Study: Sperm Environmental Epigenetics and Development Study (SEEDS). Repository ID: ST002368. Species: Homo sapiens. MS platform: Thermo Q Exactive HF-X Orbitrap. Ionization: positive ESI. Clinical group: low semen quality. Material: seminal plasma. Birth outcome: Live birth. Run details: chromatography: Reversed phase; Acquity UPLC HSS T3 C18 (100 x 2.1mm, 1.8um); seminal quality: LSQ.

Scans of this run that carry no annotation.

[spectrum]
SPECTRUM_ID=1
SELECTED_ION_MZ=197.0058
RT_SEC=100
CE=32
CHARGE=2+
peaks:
71.050/27  84.045/24  94.065/27
95.069/24  102.055/33  130.982/50
134.511/27  152.071/100  156.493/47
159.510/37  165.111/24  165.499/61
166.519/34  197.006/69

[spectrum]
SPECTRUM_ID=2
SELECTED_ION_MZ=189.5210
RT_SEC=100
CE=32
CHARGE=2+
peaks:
84.044/52  102.055/100  134.510/54
136.508/34  143.516/32  145.513/50
148.508/24  157.513/45  158.997/34
159.510/66  166.519/65  172.097/56
184.976/36  202.986/35

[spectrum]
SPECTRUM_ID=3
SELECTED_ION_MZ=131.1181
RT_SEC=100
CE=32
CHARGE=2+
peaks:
54.947/4  55.935/4  84.044/5
84.081/4  84.960/50  85.048/10
86.097/16  88.076/8  88.952/4
102.081/36  102.583/5  102.969/9
116.966/3  131.118/100

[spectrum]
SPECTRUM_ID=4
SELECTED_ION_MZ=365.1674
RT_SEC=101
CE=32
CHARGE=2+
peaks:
70.065/100  87.055/50  88.040/22
98.024/11  116.071/69  184.073/10
196.060/10  212.067/10  339.631/11
348.140/15  356.655/10  386.213/12
501.240/19  615.255/10

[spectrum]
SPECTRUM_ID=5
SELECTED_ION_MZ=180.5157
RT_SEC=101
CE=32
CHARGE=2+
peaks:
70.065/7  81.034/15  84.960/20
85.028/7  87.044/66  94.065/100
103.939/8  105.033/6  109.028/22
135.069/23  136.040/10  147.966/8
149.023/6  153.103/6

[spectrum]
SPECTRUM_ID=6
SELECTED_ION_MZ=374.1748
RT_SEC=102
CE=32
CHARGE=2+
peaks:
84.044/37  84.081/13  101.071/23
102.056/20  110.071/13  129.102/21
130.050/59  131.054/23  136.076/30
147.077/100  148.080/41  195.088/15
228.069/18  374.175/43

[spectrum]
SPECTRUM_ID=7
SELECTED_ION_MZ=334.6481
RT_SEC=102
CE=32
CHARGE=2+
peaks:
84.044/5  84.081/8  91.054/8
119.049/11  129.102/20  130.050/5
136.076/100  137.079/7  198.124/5
226.119/8  244.131/9  334.649/6
359.156/5  505.225/16

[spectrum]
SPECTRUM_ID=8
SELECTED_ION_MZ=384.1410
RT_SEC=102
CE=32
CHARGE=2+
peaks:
70.065/21  195.078/14  254.125/41
267.041/15  268.025/10  269.097/26
269.592/13  284.068/30  326.612/11
335.613/10  366.624/12  375.135/73
375.634/33  384.142/100

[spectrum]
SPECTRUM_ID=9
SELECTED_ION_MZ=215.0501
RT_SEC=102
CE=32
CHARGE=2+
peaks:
72.081/14  84.044/100  84.081/30
102.055/15  140.002/15  147.542/14
170.051/15  183.534/58  185.025/18
192.539/32  196.919/14  203.034/20
206.044/22  300.047/13

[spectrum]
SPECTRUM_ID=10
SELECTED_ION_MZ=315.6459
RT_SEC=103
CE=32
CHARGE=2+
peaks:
70.065/100  84.044/16  102.055/8
112.087/7  115.087/5  116.071/46
226.599/8  249.601/10  383.168/13
426.206/6  469.214/5  497.210/19
498.197/28  499.199/6

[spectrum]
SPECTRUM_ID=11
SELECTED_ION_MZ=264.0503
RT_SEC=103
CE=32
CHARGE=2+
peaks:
57.034/13  85.029/16  86.096/82
113.035/17  115.038/14  132.102/100
133.049/24  133.105/18  136.039/21
168.992/24  187.002/23  226.119/12
241.014/11  281.019/19

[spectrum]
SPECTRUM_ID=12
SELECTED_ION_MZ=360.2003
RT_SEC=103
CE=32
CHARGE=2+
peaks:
84.081/100  86.097/50  106.050/18
129.102/63  198.123/6  204.031/19
226.119/9  244.130/12  307.677/6
351.687/27  352.186/5  355.159/7
360.200/59  373.172/6

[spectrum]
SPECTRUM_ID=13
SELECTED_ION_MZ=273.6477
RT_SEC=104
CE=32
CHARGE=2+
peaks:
70.029/74  72.081/56  84.081/36
101.071/25  129.102/100  130.087/27
145.062/24  147.114/33  173.056/18
226.119/45  240.136/21  257.161/29
258.144/66  431.261/46

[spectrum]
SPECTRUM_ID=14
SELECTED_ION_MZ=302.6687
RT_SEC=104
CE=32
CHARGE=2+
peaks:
84.044/16  84.080/18  86.097/100
129.102/35  187.108/80  188.059/9
206.071/13  207.075/20  215.103/15
258.109/14  284.052/19  285.179/9
320.158/44  491.241/32

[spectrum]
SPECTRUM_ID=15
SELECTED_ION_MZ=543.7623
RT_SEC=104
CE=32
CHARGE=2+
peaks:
84.081/12  110.071/24  129.102/10
130.087/7  226.976/7  238.976/18
278.982/23  298.998/9  317.005/18
369.681/8  411.026/8  486.254/14
534.757/7  543.763/100

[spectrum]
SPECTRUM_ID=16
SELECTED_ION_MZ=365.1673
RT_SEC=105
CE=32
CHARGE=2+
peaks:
70.029/13  70.065/84  84.081/17
87.055/41  88.039/18  113.035/15
116.071/66  129.140/13  212.067/14
221.068/68  235.069/12  243.579/100
348.140/18  501.240/18

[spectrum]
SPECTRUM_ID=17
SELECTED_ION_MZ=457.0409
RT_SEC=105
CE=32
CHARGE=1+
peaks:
86.097/100  110.975/53  150.983/32
168.992/85  187.000/99  223.003/48
241.014/50  281.010/27  301.034/84
319.045/96  325.125/30  395.037/29
439.027/40  457.041/28

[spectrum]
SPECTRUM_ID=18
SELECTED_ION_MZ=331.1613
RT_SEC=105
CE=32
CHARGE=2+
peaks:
72.081/100  84.081/21  88.039/41
129.102/100  145.061/22  171.149/19
173.056/17  226.119/31  239.150/26
240.134/31  262.140/22  372.188/22
373.174/43  390.199/19

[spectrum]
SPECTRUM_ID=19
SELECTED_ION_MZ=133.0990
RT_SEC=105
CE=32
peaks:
70.074/8  86.097/23  87.100/100

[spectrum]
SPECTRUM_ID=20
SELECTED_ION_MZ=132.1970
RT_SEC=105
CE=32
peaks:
69.070/9  86.097/100  87.100/4

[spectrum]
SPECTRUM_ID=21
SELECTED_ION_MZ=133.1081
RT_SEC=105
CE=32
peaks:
69.070/3  70.073/9  86.097/25
87.100/100  133.105/3

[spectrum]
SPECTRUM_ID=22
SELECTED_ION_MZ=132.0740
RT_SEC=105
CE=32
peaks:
69.070/10  86.097/100

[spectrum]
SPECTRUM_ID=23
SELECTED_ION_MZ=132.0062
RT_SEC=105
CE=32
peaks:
69.070/9  86.097/100

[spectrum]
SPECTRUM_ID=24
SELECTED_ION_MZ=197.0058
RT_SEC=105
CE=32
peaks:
62.982/55  71.050/47  95.069/44
197.007/100

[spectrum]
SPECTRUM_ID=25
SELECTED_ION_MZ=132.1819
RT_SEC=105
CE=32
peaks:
69.070/9  86.097/100  87.100/4

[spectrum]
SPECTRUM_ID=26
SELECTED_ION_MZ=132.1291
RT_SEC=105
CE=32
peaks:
69.070/9  86.097/100  87.100/2

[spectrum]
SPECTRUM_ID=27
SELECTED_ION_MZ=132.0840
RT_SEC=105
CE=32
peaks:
69.070/9  86.097/100  87.100/1

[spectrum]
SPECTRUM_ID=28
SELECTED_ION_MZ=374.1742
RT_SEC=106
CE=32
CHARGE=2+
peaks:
84.044/31  84.081/43  101.071/19
102.055/28  129.102/39  130.050/60
131.053/28  147.077/100  148.080/53
181.062/15  182.065/15  228.069/23
311.108/17  339.102/16

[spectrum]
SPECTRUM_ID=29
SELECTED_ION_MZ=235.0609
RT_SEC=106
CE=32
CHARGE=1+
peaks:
70.065/4  175.003/1  193.014/2
217.054/1  235.061/100

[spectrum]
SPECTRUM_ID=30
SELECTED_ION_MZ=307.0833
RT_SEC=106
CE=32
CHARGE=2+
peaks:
70.065/14  76.039/16  84.044/83
86.097/34  116.071/9  130.050/100
131.047/9  177.033/29  179.049/15
231.044/39  235.018/15  243.044/10
257.077/11  355.076/25

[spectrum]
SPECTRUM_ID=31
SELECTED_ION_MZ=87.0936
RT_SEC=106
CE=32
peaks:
53.003/4  54.006/4  56.050/3
57.058/8  58.055/4  58.060/11
59.069/5  68.058/2  69.070/9
70.073/100

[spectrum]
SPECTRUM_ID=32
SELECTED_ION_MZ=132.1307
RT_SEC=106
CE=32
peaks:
69.070/9  86.096/100  87.100/3

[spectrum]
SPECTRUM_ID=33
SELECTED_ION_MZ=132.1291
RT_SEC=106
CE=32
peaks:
69.070/10  86.096/100  87.100/1

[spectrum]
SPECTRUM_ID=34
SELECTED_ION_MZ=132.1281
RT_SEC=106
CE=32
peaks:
69.070/9  86.096/100  87.100/2

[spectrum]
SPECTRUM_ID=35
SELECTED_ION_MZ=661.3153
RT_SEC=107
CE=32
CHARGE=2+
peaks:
101.071/9  129.102/20  173.057/4
239.150/12  240.134/14  244.131/6
262.139/14  272.125/11  372.187/6
373.172/6  390.200/4  400.186/5
546.291/7  661.316/100

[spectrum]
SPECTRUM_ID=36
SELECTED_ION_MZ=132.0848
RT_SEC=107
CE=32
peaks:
69.070/10  86.097/100

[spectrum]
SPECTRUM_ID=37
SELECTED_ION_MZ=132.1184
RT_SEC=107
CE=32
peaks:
69.070/9  86.097/100  87.100/2

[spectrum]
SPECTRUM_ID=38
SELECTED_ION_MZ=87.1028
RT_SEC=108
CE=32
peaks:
53.003/2  54.006/2  56.050/2
57.058/5  58.060/8  59.069/3
69.070/8  70.073/73  87.100/100

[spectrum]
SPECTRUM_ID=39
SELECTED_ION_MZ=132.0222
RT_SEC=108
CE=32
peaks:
69.070/9  86.096/100

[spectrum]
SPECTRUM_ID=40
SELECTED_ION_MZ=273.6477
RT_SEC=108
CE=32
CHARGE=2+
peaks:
70.029/76  72.081/55  84.081/33
101.071/21  129.102/100  130.087/21
145.061/23  147.113/24  226.119/42
240.135/18  257.160/26  258.145/59
275.172/17  431.261/41

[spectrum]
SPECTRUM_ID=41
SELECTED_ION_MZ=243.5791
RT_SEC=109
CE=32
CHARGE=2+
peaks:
70.065/35  84.044/12  104.107/13
129.066/14  148.550/7  157.555/9
172.560/10  212.063/7  221.068/100
221.570/16  226.065/10  227.067/11
235.065/9  243.579/13

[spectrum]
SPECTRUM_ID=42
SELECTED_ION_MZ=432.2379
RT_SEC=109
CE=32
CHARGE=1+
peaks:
84.045/4  84.081/3  129.102/5
140.039/3  170.049/8  171.033/5
188.059/16  206.070/30  224.082/6
284.120/3  301.144/57  301.220/3
319.154/100  337.165/3

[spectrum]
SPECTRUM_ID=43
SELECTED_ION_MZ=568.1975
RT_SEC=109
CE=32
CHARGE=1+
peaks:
248.063/3  266.073/7  307.101/5
335.095/7  352.120/5  353.107/18
417.146/3  435.159/12  436.144/7
463.156/7  464.142/2  481.167/27
550.182/4  568.197/100

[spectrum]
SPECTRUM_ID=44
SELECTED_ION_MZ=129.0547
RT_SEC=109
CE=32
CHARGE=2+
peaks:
57.034/3  58.065/7  68.997/18
69.034/3  72.081/4  82.065/3
83.049/4  83.069/13  84.044/78
84.081/31  86.060/5  111.044/3
112.112/100  129.054/3

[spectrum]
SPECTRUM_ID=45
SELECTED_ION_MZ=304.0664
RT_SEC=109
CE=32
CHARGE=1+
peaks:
56.050/9  84.044/41  85.028/10
102.055/12  130.051/9  156.030/9
166.050/26  174.040/16  176.035/12
194.045/66  212.055/100  222.040/17
240.050/40  258.060/29

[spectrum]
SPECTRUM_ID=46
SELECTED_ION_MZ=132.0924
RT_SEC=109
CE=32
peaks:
69.070/9  70.442/1  86.096/100
99.140/1

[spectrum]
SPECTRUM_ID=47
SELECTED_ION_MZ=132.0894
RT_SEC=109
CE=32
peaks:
69.070/9  86.096/100

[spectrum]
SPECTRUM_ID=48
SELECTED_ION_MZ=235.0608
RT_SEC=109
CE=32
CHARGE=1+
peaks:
175.004/1  193.013/2  235.061/100

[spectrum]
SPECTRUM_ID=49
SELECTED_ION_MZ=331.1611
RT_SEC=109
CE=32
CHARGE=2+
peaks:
72.081/87  84.081/24  88.039/49
127.050/16  129.102/100  145.061/20
173.056/21  226.119/33  239.151/28
240.134/34  262.140/23  372.188/23
373.173/44  390.199/23

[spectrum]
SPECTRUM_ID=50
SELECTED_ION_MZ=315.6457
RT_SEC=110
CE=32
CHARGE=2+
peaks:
70.065/100  84.044/16  102.055/9
112.087/6  115.087/4  116.071/48
226.599/7  249.602/8  383.168/14
426.211/6  469.216/5  497.211/22
498.198/33  499.199/6

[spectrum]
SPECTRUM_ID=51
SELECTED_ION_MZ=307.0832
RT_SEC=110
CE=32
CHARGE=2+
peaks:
70.065/35  76.039/17  84.044/87
116.070/16  130.050/100  131.045/12
177.033/27  179.048/16  231.044/36
235.019/16  243.044/12  257.078/9
355.076/23  498.199/11

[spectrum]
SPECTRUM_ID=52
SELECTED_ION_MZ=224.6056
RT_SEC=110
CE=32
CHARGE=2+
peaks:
84.045/3  110.071/3  136.076/3
187.107/3  207.033/9  208.033/13
209.027/6  210.012/6  211.010/3
221.103/3  227.041/100  228.022/17
229.005/14  249.100/2

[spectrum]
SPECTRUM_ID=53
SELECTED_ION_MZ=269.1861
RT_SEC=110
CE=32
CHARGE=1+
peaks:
82.065/13  84.044/9  84.081/51
110.072/19  112.112/13  124.076/7
130.982/11  154.086/75  179.154/56
187.107/9  221.165/43  250.968/8
251.176/65  269.188/100

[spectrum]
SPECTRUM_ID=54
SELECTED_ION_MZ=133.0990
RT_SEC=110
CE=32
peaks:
56.943/6  69.069/4  70.073/5
86.097/25  86.953/4  87.100/100
104.964/4  111.040/3

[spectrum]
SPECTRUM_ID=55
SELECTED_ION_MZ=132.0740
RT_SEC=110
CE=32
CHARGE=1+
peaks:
57.608/3  58.289/3  69.070/8
82.853/3  86.096/100  113.073/3
128.397/3

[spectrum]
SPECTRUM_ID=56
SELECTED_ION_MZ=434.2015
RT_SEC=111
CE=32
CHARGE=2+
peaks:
84.044/13  84.081/28  110.071/69
129.102/66  221.103/9  239.114/14
240.136/15  257.124/12  360.675/13
374.672/9  383.678/11  425.196/19
425.693/14  434.202/100

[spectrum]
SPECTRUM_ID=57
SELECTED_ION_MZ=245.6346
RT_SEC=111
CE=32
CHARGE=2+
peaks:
56.050/11  74.060/50  84.044/23
86.097/100  113.035/10  116.071/8
133.061/10  171.077/11  175.119/29
183.113/15  201.124/28  229.119/25
274.187/50  389.214/26

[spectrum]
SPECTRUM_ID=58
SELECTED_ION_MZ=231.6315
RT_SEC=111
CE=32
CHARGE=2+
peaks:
60.045/11  84.081/11  86.096/100
88.040/9  106.050/25  129.102/20
145.955/7  168.981/16  186.992/29
188.036/7  205.003/9  209.092/9
212.970/9  248.991/16

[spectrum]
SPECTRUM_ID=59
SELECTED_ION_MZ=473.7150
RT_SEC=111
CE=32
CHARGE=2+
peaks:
70.065/20  84.081/21  88.039/48
129.102/71  133.061/100  186.124/26
227.065/31  244.093/57  261.156/19
445.240/44  456.196/20  473.713/15
532.279/19  703.339/61

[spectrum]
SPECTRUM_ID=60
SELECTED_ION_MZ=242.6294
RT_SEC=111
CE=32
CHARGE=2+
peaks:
60.045/29  86.096/75  104.107/45
110.071/51  156.077/42  173.129/87
179.082/32  195.076/66  207.076/32
221.105/18  225.087/100  248.116/19
249.097/30  267.109/31

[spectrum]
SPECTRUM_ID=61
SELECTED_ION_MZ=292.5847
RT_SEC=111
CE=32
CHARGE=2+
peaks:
90.948/19  130.980/12  132.958/13
160.954/10  161.960/14  202.963/18
226.067/28  226.558/13  246.955/13
249.068/25  264.964/22  273.941/11
283.581/19  292.585/100

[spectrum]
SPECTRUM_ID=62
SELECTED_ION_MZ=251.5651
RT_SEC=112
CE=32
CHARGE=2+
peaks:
70.029/12  70.065/100  102.055/9
116.071/43  130.982/21  155.043/58
194.085/12  216.099/7  229.053/17
272.138/26  358.181/9  386.181/21
387.161/34  388.161/7

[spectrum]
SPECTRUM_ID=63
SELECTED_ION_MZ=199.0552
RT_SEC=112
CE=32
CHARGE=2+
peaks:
70.065/12  74.096/23  84.045/6
100.075/9  106.065/11  116.071/8
125.071/8  128.071/6  153.102/25
156.065/19  163.086/8  171.088/100
176.545/18  181.098/18

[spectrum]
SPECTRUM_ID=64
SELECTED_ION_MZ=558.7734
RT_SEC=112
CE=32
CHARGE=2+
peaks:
84.044/12  101.071/7  106.050/9
116.828/7  129.103/8  167.533/7
427.614/7  450.732/13  471.184/8
506.258/8  549.727/8  550.244/15
558.768/100  796.411/8

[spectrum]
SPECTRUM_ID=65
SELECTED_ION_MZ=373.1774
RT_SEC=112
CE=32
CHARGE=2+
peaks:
60.567/13  84.045/41  84.081/20
101.070/15  102.056/29  129.103/20
130.050/58  147.076/100  147.248/16
181.062/23  199.069/13  227.068/24
260.148/14  338.105/17

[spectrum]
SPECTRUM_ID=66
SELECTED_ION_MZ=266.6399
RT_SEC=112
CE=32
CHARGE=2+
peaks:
70.065/24  72.081/35  84.044/65
102.055/37  112.087/22  115.087/9
130.050/19  157.108/11  183.113/100
184.112/10  220.098/9  286.151/49
304.162/35  367.208/43

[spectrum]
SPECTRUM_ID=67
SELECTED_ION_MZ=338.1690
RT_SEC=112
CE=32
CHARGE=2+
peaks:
72.081/73  84.044/89  84.081/30
101.071/22  102.055/23  129.103/60
130.087/35  147.113/59  226.015/19
240.135/19  257.161/28  258.145/100
275.171/25  355.161/54

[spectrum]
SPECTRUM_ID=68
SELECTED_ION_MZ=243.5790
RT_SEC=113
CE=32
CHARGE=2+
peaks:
70.065/41  83.060/13  85.028/11
86.097/17  87.055/22  104.107/55
110.071/18  129.066/70  179.082/25
181.060/20  195.077/64  207.076/30
225.087/100  227.067/78

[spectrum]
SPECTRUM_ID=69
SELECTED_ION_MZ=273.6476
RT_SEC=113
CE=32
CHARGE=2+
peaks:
84.081/30  86.097/32  121.028/52
156.946/54  157.952/38  159.077/56
167.034/37  185.949/64  206.069/37
227.022/100  228.097/36  229.038/44
245.033/37  263.044/33

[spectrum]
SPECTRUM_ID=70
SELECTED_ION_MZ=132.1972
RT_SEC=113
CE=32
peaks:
86.097/100  87.100/4

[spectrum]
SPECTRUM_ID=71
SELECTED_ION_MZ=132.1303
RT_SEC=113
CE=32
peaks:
86.096/100  87.100/2

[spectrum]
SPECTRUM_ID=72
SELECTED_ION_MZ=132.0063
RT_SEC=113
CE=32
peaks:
86.096/100

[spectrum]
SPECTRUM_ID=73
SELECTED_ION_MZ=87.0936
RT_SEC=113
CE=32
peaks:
54.006/79  69.070/38  70.073/100

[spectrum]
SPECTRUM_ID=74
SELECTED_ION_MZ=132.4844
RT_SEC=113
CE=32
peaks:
86.097/100  87.100/7

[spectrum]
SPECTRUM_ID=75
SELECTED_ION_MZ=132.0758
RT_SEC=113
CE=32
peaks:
86.097/100

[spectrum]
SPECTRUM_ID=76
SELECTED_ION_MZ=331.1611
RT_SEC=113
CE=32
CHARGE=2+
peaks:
72.081/83  84.081/26  88.039/43
129.102/100  132.102/26  133.060/38
171.150/54  199.145/40  200.077/39
218.090/46  259.069/26  285.167/23
303.179/97  479.337/23

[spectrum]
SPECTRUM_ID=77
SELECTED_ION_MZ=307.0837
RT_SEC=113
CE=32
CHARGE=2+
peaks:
76.040/14  84.044/68  86.097/62
130.050/100  131.046/10  162.023/7
177.033/30  179.049/16  211.021/9
231.043/31  235.023/13  257.078/9
275.566/10  355.076/18

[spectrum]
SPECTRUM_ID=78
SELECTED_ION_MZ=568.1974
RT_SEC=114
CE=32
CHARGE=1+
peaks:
248.064/3  266.075/7  307.100/5
335.096/7  352.122/3  353.107/18
417.148/3  435.159/12  436.143/7
463.152/8  464.143/3  481.166/27
550.190/4  568.198/100

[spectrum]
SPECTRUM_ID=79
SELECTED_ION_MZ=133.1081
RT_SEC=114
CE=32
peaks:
86.096/23  87.100/100  107.059/2

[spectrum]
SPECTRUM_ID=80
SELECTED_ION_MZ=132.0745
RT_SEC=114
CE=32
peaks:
86.096/100

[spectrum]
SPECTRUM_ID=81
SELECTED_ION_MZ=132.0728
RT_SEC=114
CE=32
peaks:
86.096/100

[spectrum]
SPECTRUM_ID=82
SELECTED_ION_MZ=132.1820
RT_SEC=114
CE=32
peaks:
86.096/100  87.100/1

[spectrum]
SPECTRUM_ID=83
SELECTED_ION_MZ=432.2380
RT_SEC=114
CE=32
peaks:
56.965/3  86.096/2  140.038/3
153.023/4  170.049/8  171.033/7
188.059/12  189.044/4  206.070/22
224.081/5  284.115/3  301.143/60
319.154/100  337.163/3

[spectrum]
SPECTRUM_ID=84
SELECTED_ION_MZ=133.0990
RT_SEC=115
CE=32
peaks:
86.097/25  87.100/100  131.143/2

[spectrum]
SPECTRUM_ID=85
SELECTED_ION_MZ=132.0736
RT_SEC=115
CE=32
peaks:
86.096/100

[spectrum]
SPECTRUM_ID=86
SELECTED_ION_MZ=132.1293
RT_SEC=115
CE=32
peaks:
86.096/100  87.100/2

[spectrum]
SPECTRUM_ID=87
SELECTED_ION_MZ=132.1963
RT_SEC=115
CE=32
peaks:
86.096/100  87.100/4

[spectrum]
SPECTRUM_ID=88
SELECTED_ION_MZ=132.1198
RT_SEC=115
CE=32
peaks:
86.096/100  87.100/1

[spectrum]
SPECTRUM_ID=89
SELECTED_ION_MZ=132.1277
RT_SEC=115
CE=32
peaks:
86.096/100  87.100/2

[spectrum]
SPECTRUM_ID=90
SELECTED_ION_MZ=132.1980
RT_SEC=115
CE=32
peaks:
86.096/100  87.100/2

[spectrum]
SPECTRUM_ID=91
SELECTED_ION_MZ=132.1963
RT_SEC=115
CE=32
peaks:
86.096/100  87.100/4
